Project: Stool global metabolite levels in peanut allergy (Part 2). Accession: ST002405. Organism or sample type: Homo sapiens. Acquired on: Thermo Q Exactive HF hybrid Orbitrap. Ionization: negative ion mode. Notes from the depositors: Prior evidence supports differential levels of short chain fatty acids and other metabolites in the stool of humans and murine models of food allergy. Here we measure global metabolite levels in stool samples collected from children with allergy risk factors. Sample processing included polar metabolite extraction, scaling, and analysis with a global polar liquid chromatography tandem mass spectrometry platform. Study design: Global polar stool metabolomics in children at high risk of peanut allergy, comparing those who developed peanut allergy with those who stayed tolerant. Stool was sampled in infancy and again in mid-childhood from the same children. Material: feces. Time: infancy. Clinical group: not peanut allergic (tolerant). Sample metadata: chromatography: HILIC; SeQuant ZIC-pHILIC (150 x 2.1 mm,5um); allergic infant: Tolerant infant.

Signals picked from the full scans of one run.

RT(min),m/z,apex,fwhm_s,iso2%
7.02,110.0239,9.5e4,16,-
7.02,164.1085,8.0e4,14,-
7.02,98.0237,5.0e4,28,-
7.02,245.1391,4.3e4,27,-
7.05,130.0865,8.7e4,6,-
7.05,165.0220,8.1e4,6,-
7.05,331.1622,7.8e4,40,-
7.05,177.5816,7.2e4,28,-
7.05,171.5874,4.6e4,14,-
7.05,147.0445,4.0e4,19,-
7.07,300.3526,4.6e4,17,-
7.09,111.0191,1.1e5,8,-
7.09,135.0656,1.1e5,17,-
7.09,129.0550,5.6e4,40,-
7.09,135.0017,5.4e4,18,-
7.09,131.0707,4.8e4,25,-
7.12,106.0414,1.4e5,4,-
7.12,342.1558,1.3e5,46,-
7.12,156.0660,7.6e4,38,-
7.12,95.9791,6.8e4,28,-
7.12,227.0941,6.3e4,11,-
7.12,356.1712,5.9e4,17,-
7.12,176.0381,5.1e4,20,-
7.12,199.0723,4.9e4,24,-
7.12,175.0436,4.4e4,27,-
7.12,122.0239,4.2e4,21,-
7.12,185.1293,4.1e4,7,-
7.14,222.0770,2.0e5,34,-
7.14,203.1034,2.0e5,28,-
7.14,170.5738,1.2e5,31,-
7.14,143.0343,1.1e5,31,-
7.14,144.0296,1.0e5,24,-
7.14,116.0709,6.5e4,25,-
7.14,164.1098,6.1e4,11,-
7.14,85.0285,5.6e4,30,-
7.14,245.0303,4.7e4,15,-
7.14,76.9689,4.4e4,24,-
7.17,91.0389,3.5e5,8,-
7.17,130.0865,9.3e4,6,-
7.17,237.1059,5.4e4,8,-
7.17,135.0591,5.3e4,15,-
7.17,89.0388,4.9e4,12,-
7.17,430.1826,4.7e4,27,-
7.19,288.1088,1.5e5,36,-
7.19,135.0444,6.7e4,8,-
7.22,204.0874,2.7e5,61,-
7.22,193.0727,2.5e5,15,-
7.22,350.1092,2.4e5,34,-
7.22,225.0269,2.2e5,17,-
7.22,150.0659,1.3e5,16,-
7.22,341.0672,1.1e5,25,-
7.22,157.0126,1.1e5,18,-
7.22,217.0826,8.5e4,50,-
7.22,116.0709,7.1e4,30,-
7.22,95.9792,6.5e4,31,-
7.22,142.0504,5.1e4,8,-
7.22,299.1135,4.6e4,24,-
7.22,210.0882,4.3e4,17,-
7.24,166.0537,2.2e5,44,-
7.24,111.0191,1.1e5,8,-
7.24,135.0112,7.4e4,5,-
7.24,403.1718,6.5e4,25,-
7.24,96.9688,6.2e4,43,-
7.24,176.0559,6.1e4,13,-
7.24,108.0206,5.3e4,20,-
7.24,73.0171,4.8e4,23,-
7.24,357.0726,4.8e4,23,-
7.24,103.9982,4.2e4,26,-
7.24,114.0552,4.1e4,29,-
7.26,166.0174,1.3e5,5,-
7.26,151.0061,1.1e5,10,-
7.26,151.0735,9.0e4,11,-
7.26,161.0078,7.5e4,17,-
7.26,212.0562,5.8e4,27,-
7.26,161.0826,5.6e4,13,-
7.26,227.0669,5.4e4,15,-
7.26,108.0523,4.8e4,13,-
7.26,115.0392,4.7e4,25,-
7.26,225.0078,4.5e4,20,-
7.26,122.0320,4.4e4,12,-
7.26,88.0476,4.4e4,32,-
7.28,194.0455,3.3e5,27,-
7.28,117.0549,1.1e5,28,-
7.28,278.1245,9.4e4,22,-
7.28,113.0348,7.7e4,18,-
7.28,173.0926,5.7e4,20,-
7.28,113.0235,5.5e4,23,-
7.28,93.0179,4.0e4,14,-
7.30,93.0335,2.8e5,54,-
7.30,187.0719,2.3e5,18,-
7.30,87.0076,7.3e4,33,-
7.30,149.0814,6.4e4,22,-
7.30,184.0975,6.3e4,20,-
7.30,387.1410,6.3e4,20,-
7.30,947.8605,5.6e4,45,-
7.30,108.0208,5.4e4,18,-
7.30,92.0207,4.3e4,33,-
7.33,101.0234,3.1e5,19,-
7.33,172.0610,2.8e5,29,-
7.33,206.1030,1.6e5,17,-
7.33,223.0458,6.0e4,12,-
7.33,89.0383,5.3e4,23,-
7.33,123.9012,5.1e4,17,-
7.33,201.0513,4.6e4,17,-
7.33,112.0395,4.4e4,11,-
7.35,159.0294,3.0e5,20,-
7.35,121.0574,1.9e5,11,-
7.35,143.0456,1.2e5,14,-
7.35,178.5949,5.9e4,14,-
7.37,146.0454,1.0e5,25,-
7.37,90.0269,4.3e4,10,-
7.39,280.1051,1.8e5,21,-
7.39,339.0931,1.8e5,36,-
7.39,225.1507,1.3e5,9,-
7.39,87.0078,8.9e4,13,-
7.39,264.1086,6.0e4,24,-
7.39,133.0864,4.4e4,21,-
7.39,185.1290,4.0e4,33,-
7.42,147.0293,1.9e5,17,-
7.42,221.0665,6.2e4,25,-
7.42,131.0706,5.0e4,30,-
7.42,710.2621,4.7e4,16,-
7.42,194.5629,4.5e4,14,-
7.42,114.9354,4.5e4,22,-
7.45,224.0409,9.9e4,24,-
7.45,406.1478,7.3e4,16,-
7.45,108.0526,6.4e4,11,-
7.45,123.9013,4.3e4,26,-
7.49,389.1204,1.3e5,22,-
7.49,227.0673,5.8e4,32,-
7.49,269.0989,4.2e4,25,-
7.49,156.0662,4.1e4,19,-
7.51,144.9748,2.1e5,69,-
7.51,128.0527,1.0e5,11,-
7.51,185.0927,7.9e4,42,-
7.51,649.2724,5.7e4,14,-
7.51,357.2507,5.4e4,19,-
7.51,100.0388,4.8e4,27,-
7.53,150.0660,2.5e5,13,-
7.53,115.0756,2.0e5,51,-
7.53,243.0483,6.7e4,16,-
7.53,154.0616,4.9e4,16,-
7.53,73.0396,4.9e4,23,-
7.53,280.6277,4.7e4,15,-
7.53,98.0237,4.3e4,25,-
7.56,130.1131,1.9e5,12,-
7.56,128.0524,1.3e5,16,-
7.56,231.1235,7.1e4,15,-
7.56,327.1044,6.5e4,14,-
7.56,151.0505,4.3e4,15,-
7.59,147.0568,7.0e4,12,-
7.61,130.0591,1.8e5,6,-
7.61,244.1303,1.3e5,38,-
7.61,93.0335,1.2e5,12,-
7.61,187.0661,5.7e4,19,-
7.61,98.0237,4.0e4,16,-
7.64,244.0937,2.2e5,23,-
7.64,128.0074,1.7e5,8,-
7.64,244.0320,1.5e5,16,-
7.64,215.0822,1.3e5,19,-
7.64,90.9703,7.7e4,54,-
7.64,88.0472,5.9e4,38,-
7.64,146.9653,5.7e4,12,-
7.64,129.0913,4.7e4,16,-
7.64,255.0830,4.1e4,9,-
7.64,114.0495,4.0e4,9,-
7.66,358.1983,2.0e5,16,-
7.66,273.1456,1.6e5,12,-
7.66,498.2202,1.1e5,18,-
7.66,300.3505,7.5e4,5,-
7.66,295.1220,5.2e4,14,-
7.66,142.0502,5.1e4,11,-
7.66,268.0825,4.7e4,18,-
7.66,377.1347,4.2e4,11,-
7.66,521.2364,4.2e4,13,-
7.66,119.0163,4.2e4,26,-
7.69,87.0590,4.5e4,11,-
7.69,129.0549,4.5e4,23,-
7.69,73.0173,4.0e4,17,-
7.71,130.0598,1.8e5,13,-
7.71,144.5578,1.3e5,14,-
7.71,166.0536,1.3e5,6,-
7.71,267.0830,1.1e5,23,-
7.71,143.0344,7.0e4,19,-
7.71,143.0706,5.8e4,13,-
7.71,122.0240,5.5e4,28,-
7.71,235.0387,4.7e4,13,-
7.71,259.1183,4.3e4,11,-
7.74,123.9880,2.6e5,21,-
7.74,310.0965,1.7e5,17,-
7.74,548.2032,1.5e5,19,-
7.74,356.1713,1.3e5,11,-
7.74,382.1324,1.0e5,14,-
7.74,171.1385,1.0e5,57,-
7.74,155.0012,9.9e4,9,-
7.74,177.5815,8.9e4,11,-
7.74,291.1276,8.3e4,19,-
7.74,115.0392,7.5e4,26,-
7.74,355.0985,6.9e4,9,-
7.74,488.1819,6.3e4,18,-
7.74,325.1404,5.4e4,9,-
7.74,147.0293,5.3e4,8,-
7.74,493.0975,5.3e4,6,-
7.74,148.0620,5.2e4,9,-
7.74,154.0463,4.7e4,8,-
7.74,87.0296,4.7e4,14,-
7.77,377.1563,3.4e5,10,-
7.77,225.1497,3.3e5,10,-
7.77,115.0754,2.0e5,24,-
7.77,201.1127,1.3e5,11,-
7.77,407.1207,1.2e5,10,-
7.77,230.1144,1.0e5,28,-
7.77,258.1455,1.0e5,13,-
7.77,279.0850,9.0e4,10,-
7.77,213.0512,8.6e4,13,-
7.77,184.0972,7.2e4,5,-
7.77,201.0874,6.9e4,17,-
7.77,122.0651,6.3e4,8,-
7.77,100.0517,6.0e4,5,-
7.77,649.2948,5.8e4,5,-
7.77,309.0954,5.8e4,5,-
7.77,113.0347,5.6e4,11,-
7.77,273.1096,5.5e4,7,-
7.77,144.0659,5.2e4,9,-
7.77,388.1720,4.8e4,11,-
7.77,359.1448,4.6e4,5,-
7.80,225.0278,3.5e5,13,-
7.80,181.0976,3.0e5,11,-
7.80,157.1228,2.1e5,60,-
7.80,226.0847,1.7e5,10,-
7.80,245.1391,1.6e5,10,-
7.80,309.1011,1.1e5,19,-
7.80,274.1407,1.0e5,12,-
7.80,358.1614,9.4e4,12,-
7.80,324.1434,9.3e4,27,-
7.80,617.3034,9.1e4,12,-
7.80,473.1658,8.3e4,7,-
7.83,128.0186,2.8e5,12,-
7.83,225.1474,2.7e5,15,-
7.83,223.0971,2.3e5,11,-
7.83,128.0172,2.1e5,16,-
7.83,209.0484,2.0e5,8,-
7.83,322.1140,2.0e5,10,-
7.83,199.1697,1.7e5,21,-
7.83,381.1044,1.5e5,10,-
7.83,247.0932,1.4e5,8,-
7.83,363.1402,8.0e4,16,-
7.85,376.1120,3.1e5,10,-
7.85,190.0711,2.7e5,10,-
7.85,307.0858,1.8e5,12,-
7.85,289.1400,1.7e5,10,-
7.85,228.0985,1.1e5,14,-
7.85,292.1401,1.0e5,12,-
7.85,107.8867,8.9e4,16,-
7.85,95.9792,8.1e4,12,-
7.85,257.1137,7.7e4,18,-
7.85,344.1460,7.4e4,12,-
7.85,327.0943,6.7e4,12,-
7.85,77.7917,4.9e4,18,-
7.88,127.7182,3.2e5,9,-
7.88,169.0167,3.0e5,10,-
7.88,428.1674,2.8e5,7,-
7.88,128.3515,2.8e5,10,-
7.88,143.1070,2.7e5,26,-
7.88,288.1089,2.3e5,10,-
7.88,160.0609,2.2e5,24,-
7.88,121.7943,2.1e5,9,-
7.88,316.1510,2.0e5,7,-
7.88,86.3694,1.1e5,14,-
7.88,260.1139,1.1e5,19,-
7.88,77.9489,1.1e5,7,-
7.88,458.2257,1.0e5,7,-
7.88,258.0746,9.6e4,7,-
7.88,107.8891,9.0e4,12,-
7.88,96.2331,8.5e4,14,-
7.88,121.7959,8.4e4,14,-
7.88,77.8382,8.3e4,10,-
7.88,130.0501,8.1e4,37,-
7.88,77.8493,7.7e4,16,-
7.88,77.7813,7.6e4,12,-
7.88,504.2201,7.0e4,22,-
7.88,246.0978,6.0e4,18,-
7.88,82.0286,5.5e4,16,-
7.88,91.0541,5.3e4,14,-
7.88,301.1514,5.3e4,14,-
7.88,113.0235,5.0e4,19,-
7.88,76.7533,4.5e4,14,-
7.91,259.0567,2.5e5,7,-
7.91,366.1405,2.2e5,11,-
7.91,201.0396,2.0e5,6,-
7.91,358.0891,1.7e5,6,-
7.91,107.8907,9.5e4,9,-
7.91,947.3601,9.3e4,17,-
7.91,70.7025,9.3e4,9,-
7.91,127.5834,8.1e4,14,-
7.91,463.0874,8.0e4,20,-
7.91,76.8895,7.5e4,14,-
7.91,77.9507,7.4e4,14,-
7.91,429.1988,6.4e4,7,-
7.91,70.7023,5.4e4,14,-
7.91,86.3728,5.2e4,18,-
7.91,229.0820,5.2e4,10,-
7.94,212.0172,3.1e5,23,-
7.94,418.1284,2.4e5,9,-
7.94,318.1300,1.9e5,9,-
7.94,231.1233,1.4e5,13,-
7.94,137.5498,1.3e5,16,-
7.94,86.3718,6.5e4,18,-
7.94,114.0550,4.6e4,8,-
7.97,300.0948,3.2e5,11,-
7.97,152.5323,2.6e5,14,-
7.97,84.0080,2.2e5,12,-
7.97,169.0250,2.1e5,7,-
7.97,392.1671,2.1e5,11,-
7.97,149.0448,1.4e5,13,-
7.97,176.0558,1.4e5,13,-
7.97,206.0454,1.4e5,11,-
7.97,144.0387,1.2e5,8,-
7.97,352.0817,1.1e5,7,-
7.97,519.1957,1.0e5,6,-
7.97,142.0500,1.0e5,12,-
7.97,342.1664,9.4e4,14,-
7.97,202.1231,9.2e4,11,-
7.97,503.2315,9.2e4,7,-
7.97,125.0346,8.7e4,6,-
7.97,123.9881,8.6e4,9,-
7.97,327.1299,7.1e4,9,-
8.00,424.1835,2.9e5,11,-
8.00,265.0678,2.3e5,7,-
8.00,93.0335,1.5e5,18,-
8.00,189.5928,1.0e5,9,-
8.00,167.1182,9.9e4,9,-
8.00,371.2187,9.4e4,13,-
8.00,173.0560,9.3e4,9,-
8.00,145.0499,9.3e4,38,-
8.00,316.1147,9.2e4,11,-
8.00,546.2407,9.2e4,17,-
8.00,131.0704,6.7e4,14,-
8.00,91.0383,6.5e4,5,-
8.00,131.0835,5.5e4,15,-
8.03,101.0598,2.9e5,26,-
8.03,136.0396,2.8e5,12,-
8.03,173.0926,2.8e5,16,-
8.03,251.1119,2.6e5,15,-
8.03,185.0560,1.8e5,17,-
8.03,250.0680,1.7e5,9,-
8.03,130.1133,1.7e5,12,-
8.03,121.0287,1.6e5,7,-
8.03,264.1101,1.3e5,12,-
8.03,163.0984,1.2e5,7,-
8.03,294.1193,1.1e5,14,-
8.03,131.0339,1.1e5,14,-
8.03,96.9686,9.7e4,21,-
8.03,101.0233,8.9e4,14,-
8.03,278.1242,8.7e4,29,-
8.03,157.0610,7.8e4,7,-
8.03,211.5879,6.9e4,14,-
8.03,117.0549,6.8e4,9,-
8.03,133.0861,6.5e4,20,-
8.03,349.0930,6.4e4,10,-
8.03,90.0266,6.4e4,11,-
8.03,238.0829,6.3e4,21,-
8.03,331.1622,5.4e4,6,-
8.03,184.0972,5.3e4,10,-
8.03,153.0288,5.1e4,9,-
8.03,713.4092,4.8e4,10,-
8.06,193.0717,1.7e5,17,-
8.06,185.0927,1.2e5,7,-
8.06,245.0484,1.0e5,11,-
8.06,275.1134,7.8e4,16,-
8.06,191.0192,7.7e4,9,-
8.06,88.0393,7.6e4,73,-
8.06,90.9702,7.0e4,7,-
8.06,174.0401,5.5e4,23,-
8.06,412.1392,4.8e4,17,-
8.06,649.2729,4.4e4,7,-
8.06,261.0878,4.3e4,14,-
8.06,135.0654,4.0e4,14,-
8.10,178.0715,2.3e5,15,-
8.10,130.0591,1.4e5,17,-
8.10,281.2484,9.9e4,17,-
8.10,304.1038,9.3e4,15,-
8.10,334.1255,8.9e4,8,-
8.10,140.9856,7.6e4,8,-
8.10,289.1658,7.1e4,12,-
8.10,347.1094,7.0e4,10,-
8.10,332.1098,6.9e4,12,-
8.10,233.0660,6.1e4,12,-
8.10,187.0251,5.0e4,10,-
8.10,234.0477,4.6e4,10,-
8.10,188.0923,4.2e4,10,-
8.12,139.0063,2.5e5,12,-
8.12,115.0756,1.6e5,10,-
8.12,103.0391,1.6e5,9,-
8.12,116.0343,1.3e5,10,-
8.12,152.0343,1.2e5,10,-
8.12,215.1033,1.0e5,42,-
8.12,147.0292,8.3e4,9,-
8.12,247.1085,8.2e4,15,-
8.12,191.0557,6.4e4,33,-
